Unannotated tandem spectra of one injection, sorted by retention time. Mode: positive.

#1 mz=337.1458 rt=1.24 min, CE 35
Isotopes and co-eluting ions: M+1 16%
mass/charge: 59.061 279.093 103.076 71.086 57.071 219.057 85.102 130.933 148.943 60.082 249.989 171.959 89.907 273.004 83.086 205.004
Abundance: 1.000 0.227 0.058 0.045 0.039 0.037 0.033 0.028 0.026 0.024 0.020 0.016 0.012 0.011 0.011 0.010

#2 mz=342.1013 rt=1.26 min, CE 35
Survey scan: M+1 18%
mass/charge: 301.075 342.101 319.086 74.097 173.956 130.933 171.959
Abundance: 1.000 0.159 0.025 0.018 0.014 0.013 0.012

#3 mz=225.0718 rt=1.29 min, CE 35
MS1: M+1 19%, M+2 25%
mass/charge: 142.035 119.019 165.051 161.029 184.045 179.040 202.056 160.045 225.072 137.029 101.009 124.024 184.062 161.047 183.061 101.950 160.987 184.082 184.003 142.976 161.066 119.960
Abundance: 1.000 0.702 0.655 0.451 0.430 0.372 0.255 0.237 0.176 0.172 0.165 0.142 0.125 0.113 0.098 0.095 0.069 0.043 0.042 0.034 0.032 0.031

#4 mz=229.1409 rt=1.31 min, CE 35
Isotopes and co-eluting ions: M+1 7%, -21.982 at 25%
mass/charge: 229.141 165.017 188.033 183.028 183.061 149.987 160.045 219.057 206.044 64.016 141.051 91.862 57.071 209.166 217.044 60.081 147.007 121.002 178.951 115.073 68.035 165.075
Abundance: 1.000 0.053 0.023 0.022 0.020 0.019 0.018 0.017 0.017 0.016 0.014 0.014 0.014 0.011 0.011 0.011 0.011 0.011 0.011 0.010 0.009 0.009

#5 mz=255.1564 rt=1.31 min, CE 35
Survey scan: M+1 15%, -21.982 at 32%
mass/charge: 255.156 214.014 172.988 190.998 208.955 231.970 154.977 131.961 149.972 214.134 130.977 57.071 172.086 213.109 196.004 153.993 214.217 213.960 180.960 209.009 71.086 148.989
Abundance: 1.000 0.194 0.176 0.159 0.124 0.110 0.063 0.060 0.056 0.047 0.043 0.026 0.023 0.022 0.021 0.020 0.018 0.015 0.015 0.015 0.014 0.014

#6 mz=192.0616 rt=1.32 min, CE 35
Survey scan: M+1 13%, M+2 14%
mass/charge: 128.019 151.035 100.025 146.030 110.009 169.046 123.040 105.003 82.014 86.993 192.061 118.035 170.066 141.051 68.983 152.038 142.035 119.049 164.067 123.014
Abundance: 1.000 0.860 0.176 0.173 0.153 0.101 0.090 0.069 0.066 0.065 0.051 0.051 0.046 0.034 0.032 0.020 0.015 0.014 0.010 0.010

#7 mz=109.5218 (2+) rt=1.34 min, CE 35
mass/charge: 87.658 87.661 112.967 86.506 98.014 130.977 159.484 92.134 72.413 142.810 156.593 63.501 175.339 75.115 158.760 67.363 52.332 52.306 53.063
Abundance: 1.000 0.749 0.585 0.581 0.542 0.542 0.515 0.514 0.505 0.450 0.437 0.436 0.433 0.430 0.416 0.415 0.401 0.396 0.376

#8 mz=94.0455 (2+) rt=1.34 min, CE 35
mass/charge: 87.658 84.921 131.198 108.871 91.862 79.695 54.591 96.259 138.847 53.914 162.072 131.203 65.609 74.612 52.253 53.206 54.955 53.397
Abundance: 1.000 0.429 0.418 0.416 0.409 0.384 0.373 0.369 0.367 0.365 0.351 0.350 0.340 0.338 0.319 0.310 0.295 0.293

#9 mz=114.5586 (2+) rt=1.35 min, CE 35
mass/charge: 71.030 82.538 74.097 94.045 74.061 80.035 100.025 91.543 71.530 83.038 73.532 62.024 82.014 123.040 94.546 114.559 92.053 118.035 59.522 71.532 80.535 50.517
Abundance: 1.000 0.807 0.627 0.351 0.281 0.238 0.105 0.104 0.102 0.086 0.068 0.068 0.056 0.046 0.042 0.037 0.025 0.024 0.022 0.022 0.020 0.020

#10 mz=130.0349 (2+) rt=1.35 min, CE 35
mass/charge: 86.506 112.967 98.014 109.522 153.993 95.511 77.501 89.009 98.516 71.941 87.008 74.998 65.993 110.024 107.529 98.512 107.019 113.970 68.496 130.035 54.938 93.514
Abundance: 1.000 0.932 0.786 0.375 0.194 0.144 0.133 0.107 0.062 0.061 0.044 0.042 0.028 0.028 0.026 0.020 0.019 0.019 0.018 0.016 0.015 0.014

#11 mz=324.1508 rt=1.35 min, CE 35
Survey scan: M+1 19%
mass/charge: 279.093 219.057 201.046 277.967 207.962 259.957 300.984 282.973 89.060 233.977 115.076 249.973
Abundance: 1.000 0.177 0.043 0.034 0.029 0.026 0.023 0.017 0.015 0.012 0.011 0.011

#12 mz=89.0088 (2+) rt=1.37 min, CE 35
mass/charge: 72.045 161.374 70.569 120.892 103.466 72.081 125.018 146.033 59.754 70.421 62.117 104.797 67.719 80.516 122.796 125.626 52.794 59.086 66.535 50.547 50.685
Abundance: 1.000 0.312 0.246 0.243 0.239 0.236 0.233 0.213 0.212 0.212 0.209 0.205 0.204 0.201 0.193 0.192 0.186 0.186 0.181 0.166 0.158

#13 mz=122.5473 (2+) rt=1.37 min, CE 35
mass/charge: 56.966 79.018 80.948 88.024 90.526 99.531 111.039 91.863 102.034 67.510 82.053 81.521 104.071 80.950 87.666 75.598 87.656 159.781 100.033 93.936 131.372 87.659
Abundance: 1.000 0.569 0.443 0.432 0.423 0.198 0.191 0.167 0.159 0.118 0.102 0.078 0.076 0.073 0.062 0.062 0.061 0.057 0.057 0.057 0.055 0.055

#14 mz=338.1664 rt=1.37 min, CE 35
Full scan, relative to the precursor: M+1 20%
mass/charge: 60.082 279.093 59.061 219.057 280.096 130.933 171.959 201.046 148.943 89.907 60.056 69.071 80.948 100.112 83.086 71.086 57.071 91.055 60.058 291.983
Abundance: 1.000 0.771 0.264 0.209 0.053 0.047 0.045 0.041 0.034 0.028 0.018 0.016 0.016 0.015 0.013 0.012 0.011 0.011 0.011 0.010

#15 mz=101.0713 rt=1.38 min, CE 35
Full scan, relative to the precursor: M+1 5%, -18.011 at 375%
mass/charge: 60.045
Abundance: 1.000

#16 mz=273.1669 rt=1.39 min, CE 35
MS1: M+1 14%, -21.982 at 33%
mass/charge: 273.167 64.016
Abundance: 1.000 0.007

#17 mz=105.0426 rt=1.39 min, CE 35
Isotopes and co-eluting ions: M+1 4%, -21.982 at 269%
mass/charge: 64.016 91.863 76.972 50.951
Abundance: 1.000 0.037 0.025 0.022

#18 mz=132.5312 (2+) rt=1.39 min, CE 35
mass/charge: 72.081 112.018 100.510 100.011 89.002 88.504 117.960 111.519 98.007 73.065 114.055 91.055 135.970 109.515 86.061 158.986 100.025 90.977 55.055 87.657 61.040 116.962
Abundance: 1.000 0.179 0.128 0.091 0.081 0.080 0.073 0.068 0.064 0.058 0.052 0.050 0.049 0.049 0.046 0.039 0.039 0.039 0.034 0.032 0.032 0.028

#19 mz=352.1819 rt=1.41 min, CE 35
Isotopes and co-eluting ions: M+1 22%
mass/charge: 74.097 279.093 219.057 201.046
Abundance: 1.000 0.216 0.029 0.010

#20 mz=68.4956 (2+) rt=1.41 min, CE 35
mass/charge: 87.660 79.963 65.082 57.197 124.493 80.907 93.995 94.041 100.938 50.390 57.921 63.698 59.078
Abundance: 1.000 0.478 0.476 0.475 0.437 0.431 0.421 0.419 0.411 0.391 0.388 0.388 0.379

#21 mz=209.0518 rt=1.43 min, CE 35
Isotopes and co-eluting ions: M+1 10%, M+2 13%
mass/charge: 145.009 168.025 163.020 186.036 209.052 121.993 140.004 126.999 103.983 187.056 144.032 112.967 84.960 167.048 205.067 145.035 168.051 159.025 169.029 153.993 74.097 121.017
Abundance: 1.000 0.792 0.534 0.289 0.182 0.175 0.072 0.071 0.046 0.043 0.034 0.026 0.023 0.021 0.021 0.019 0.017 0.016 0.013 0.013 0.012 0.011

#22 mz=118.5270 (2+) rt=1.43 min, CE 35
mass/charge: 60.045 100.112 58.066 72.081 72.045 100.040 101.024 112.967 73.048 91.863 59.050 74.097 87.654 86.035 76.040 101.116 77.049 100.076 130.977 82.029 61.040 129.935
Abundance: 1.000 0.224 0.155 0.123 0.088 0.076 0.053 0.052 0.041 0.039 0.032 0.030 0.029 0.028 0.024 0.023 0.019 0.018 0.017 0.015 0.015 0.015

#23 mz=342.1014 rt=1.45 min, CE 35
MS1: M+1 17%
mass/charge: 301.075 342.101 319.085
Abundance: 1.000 0.167 0.023

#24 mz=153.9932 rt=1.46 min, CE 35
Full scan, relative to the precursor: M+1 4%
mass/charge: 113.108 113.017 112.018 71.941 119.957 90.001 99.006 112.967 117.960 153.993 140.975 89.003 57.071 142.973 113.035 114.092 147.050 135.970 118.967 96.081 120.965 137.967
Abundance: 1.000 0.245 0.143 0.116 0.109 0.104 0.102 0.101 0.099 0.060 0.058 0.049 0.048 0.046 0.043 0.040 0.039 0.038 0.034 0.033 0.033 0.032

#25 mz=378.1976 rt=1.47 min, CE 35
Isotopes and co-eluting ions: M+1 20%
mass/charge: 279.093 219.057 100.112 201.046 83.086
Abundance: 1.000 0.332 0.119 0.071 0.018

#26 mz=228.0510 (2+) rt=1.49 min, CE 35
mass/charge: 219.057 95.086 186.981 149.987 116.952 163.965 109.101 118.968 175.148 117.960 112.967 83.086 205.035 81.070 134.962 141.983 193.158 164.021 201.046 216.543 57.071 187.037
Abundance: 1.000 0.974 0.938 0.891 0.732 0.703 0.663 0.590 0.585 0.484 0.416 0.413 0.404 0.397 0.375 0.370 0.344 0.342 0.312 0.293 0.276 0.273

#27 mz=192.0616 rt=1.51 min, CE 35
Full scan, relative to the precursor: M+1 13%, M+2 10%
mass/charge: 128.019 151.035 100.025 110.009 146.030 123.040 82.014 86.993 169.046 105.004 118.035 68.983 170.066 192.061 141.051 152.038 119.049 142.035 164.066
Abundance: 1.000 0.814 0.224 0.184 0.182 0.103 0.102 0.097 0.090 0.083 0.064 0.057 0.049 0.045 0.030 0.019 0.016 0.015 0.012

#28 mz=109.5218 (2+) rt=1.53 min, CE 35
mass/charge: 87.662 112.967 128.807 153.993 135.116 86.506 98.014 98.515 57.088 123.713 162.346 81.177 148.521 86.548 72.620 96.295 213.755 107.917 101.305 95.915 99.764 98.512
Abundance: 1.000 0.966 0.545 0.531 0.521 0.500 0.476 0.463 0.460 0.458 0.452 0.441 0.437 0.433 0.427 0.422 0.415 0.406 0.401 0.400 0.398 0.396

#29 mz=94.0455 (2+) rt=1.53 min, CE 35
mass/charge: 87.657 87.654 104.058 110.331 146.998 66.755 125.123 109.763 57.272 83.815 54.834 70.602 74.198 70.595 59.338 78.632 67.965
Abundance: 1.000 0.654 0.454 0.454 0.439 0.415 0.405 0.398 0.398 0.388 0.386 0.377 0.376 0.371 0.365 0.364 0.357

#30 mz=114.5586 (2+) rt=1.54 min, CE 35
mass/charge: 71.030 82.538 74.097 94.046 74.061 80.035 91.543 71.530 83.038 100.025 62.024 94.546 123.041 92.053 73.532 82.014 103.561 114.559 59.522 103.051 118.035 80.535
Abundance: 1.000 0.872 0.591 0.514 0.315 0.226 0.117 0.115 0.102 0.100 0.075 0.064 0.049 0.044 0.042 0.040 0.039 0.033 0.027 0.026 0.025 0.022

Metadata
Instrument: Thermo Q Exactive Orbitrap
Study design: Retinal metabolite changes in transgenic Xenopus laevis after optic nerve crush injury, compared with sham surgery and uninjured contralateral controls. Retinas were sampled 12 and 27 days after injury, with pooled retinas per sample.
Run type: blank
Data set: Metabolomic analysis of Axon Regeneration in Xenopus laevis Retina
Repository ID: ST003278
